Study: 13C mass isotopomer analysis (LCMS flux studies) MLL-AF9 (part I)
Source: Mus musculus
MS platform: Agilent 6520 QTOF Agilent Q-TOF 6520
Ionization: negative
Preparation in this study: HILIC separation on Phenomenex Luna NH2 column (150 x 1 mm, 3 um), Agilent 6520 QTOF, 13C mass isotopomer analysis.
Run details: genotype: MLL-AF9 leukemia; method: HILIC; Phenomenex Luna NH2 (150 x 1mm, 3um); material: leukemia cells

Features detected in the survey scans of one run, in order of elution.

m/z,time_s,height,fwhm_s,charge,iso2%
282.084,318,1.4e3,22,-,-
570.466,319,4.4e3,48,-,-
649.299,319,2.1e3,51,1,-
98.006,319,1.8e3,27,-,-
780.535,319,1.4e3,39,-,-
239.076,320,2.1e3,34,-,-
794.564,320,1.3e3,10,-,-
840.542,321,5.8e3,53,-,-
479.369,321,3.9e3,39,1,-
465.154,321,3.7e3,28,-,-
620.480,321,2.4e3,39,-,-
742.547,322,3.4e3,15,-,-
478.374,322,2.9e3,44,-,-
266.054,322,2.6e3,25,-,-
826.560,322,2.2e3,53,-,-
377.084,322,1.8e3,80,-,-
586.345,322,1.6e3,9,-,-
754.543,323,1.6e3,26,-,-
779.527,323,1.6e3,46,-,-
326.032,323,1.2e3,10,-,-
621.480,324,1.5e3,43,-,-
359.118,324,1.3e3,6,-,-
136.033,325,5.4e3,30,-,-
743.543,325,1.4e3,18,-,-
760.551,325,1.3e3,84,-,-
688.550,326,4.2e3,46,-,-
547.467,326,2.1e3,45,-,-
864.584,326,2.0e3,36,1,-
800.546,327,2.6e3,54,-,-
713.190,327,1.4e3,80,-,-
868.548,328,1.8e3,33,-,-
586.339,328,1.4e3,43,-,-
810.533,328,1.3e3,15,-,-
686.476,329,2.4e3,74,-,-
803.558,329,1.3e3,24,-,-
844.546,330,4.9e3,48,-,-
842.540,330,3.9e3,54,-,-
871.549,332,4.2e3,54,-,-
115.073,332,4.1e3,66,-,-
796.518,332,1.7e3,34,-,-
